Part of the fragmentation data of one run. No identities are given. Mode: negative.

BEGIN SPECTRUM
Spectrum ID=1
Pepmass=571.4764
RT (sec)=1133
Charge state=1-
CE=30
# M/Z,Relative
91.0210,7
98.0169,7
121.9556,7
162.2108,7
195.9404,7
210.8125,100
311.8480,8
329.9311,8
446.6521,7
END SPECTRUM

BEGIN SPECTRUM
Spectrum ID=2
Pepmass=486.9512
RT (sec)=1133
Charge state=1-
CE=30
# M/Z,Relative
85.9054,12
176.9626,14
211.1669,45
211.1799,100
255.2408,13
280.7487,11
435.4050,13
440.6520,13
END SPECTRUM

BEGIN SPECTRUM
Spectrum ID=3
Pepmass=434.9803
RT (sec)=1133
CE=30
# M/Z,Relative
60.9395,22
103.0081,20
211.1504,37
211.1691,100
END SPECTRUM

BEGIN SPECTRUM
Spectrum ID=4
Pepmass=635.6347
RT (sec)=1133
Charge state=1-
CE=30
# M/Z,Relative
59.0127,100
70.9031,15
91.0212,20
128.0093,17
144.1865,18
178.1443,16
344.4189,17
471.4540,19
567.5315,22
605.6235,31
635.6354,98
END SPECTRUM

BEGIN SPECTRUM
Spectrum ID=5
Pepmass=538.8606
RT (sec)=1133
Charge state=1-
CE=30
# M/Z,Relative
59.0127,50
59.0225,8
65.0086,8
93.0948,9
156.9240,8
180.9900,7
210.9023,100
237.7618,8
496.0069,10
507.6772,10
508.5186,19
530.5664,11
END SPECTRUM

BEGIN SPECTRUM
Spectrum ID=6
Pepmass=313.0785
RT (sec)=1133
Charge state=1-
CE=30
# M/Z,Relative
59.0127,12
64.0957,5
73.8888,6
91.0210,100
96.8825,6
124.0910,6
189.9735,6
264.9557,6
END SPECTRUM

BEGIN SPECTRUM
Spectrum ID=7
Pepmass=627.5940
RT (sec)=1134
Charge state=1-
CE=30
# M/Z,Relative
91.0208,12
112.1320,9
205.9586,9
211.0200,100
530.6940,9
583.4149,10
END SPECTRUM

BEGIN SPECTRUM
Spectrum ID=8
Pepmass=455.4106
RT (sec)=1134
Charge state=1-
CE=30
# M/Z,Relative
118.1049,7
162.1961,9
212.1570,8
212.1675,64
325.1848,7
439.3602,11
455.4099,100
END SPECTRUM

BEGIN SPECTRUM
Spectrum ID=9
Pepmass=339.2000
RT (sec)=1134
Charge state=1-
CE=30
# M/Z,Relative
65.9013,2
96.1282,2
119.0741,2
128.0090,3
135.8677,2
177.9960,2
184.8506,2
203.0335,2
246.0388,2
315.0201,2
325.9383,2
339.1998,100
END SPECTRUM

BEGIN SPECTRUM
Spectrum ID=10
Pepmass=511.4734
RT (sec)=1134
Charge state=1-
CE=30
# M/Z,Relative
56.0702,8
59.0127,12
75.0075,13
78.0840,8
80.0720,9
91.0209,36
100.9684,7
118.9980,8
159.1184,9
405.4602,9
459.2852,10
495.4248,22
511.4717,100
END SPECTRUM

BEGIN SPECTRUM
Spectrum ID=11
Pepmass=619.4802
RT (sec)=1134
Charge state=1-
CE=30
# M/Z,Relative
53.0657,42
59.0128,51
61.9873,61
150.9881,81
310.0647,56
551.5430,100
END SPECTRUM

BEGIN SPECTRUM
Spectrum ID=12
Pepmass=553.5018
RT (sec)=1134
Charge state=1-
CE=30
# M/Z,Relative
63.0519,8
68.9514,8
91.0210,100
99.0077,9
177.1121,10
381.2997,11
387.2593,9
461.4721,11
526.8300,10
537.4726,77
END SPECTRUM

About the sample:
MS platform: Thermo Q Exactive HF-X Orbitrap
Method: reversed phase C30, polarity switching
Run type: pooled QC
Sample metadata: chromatography: Reversed phase; Thermo Accucore C30 (150 x 2.1 mm, 2.6 µm); sec fraction: QC Pool; material: Blood (plasma)
Dataset: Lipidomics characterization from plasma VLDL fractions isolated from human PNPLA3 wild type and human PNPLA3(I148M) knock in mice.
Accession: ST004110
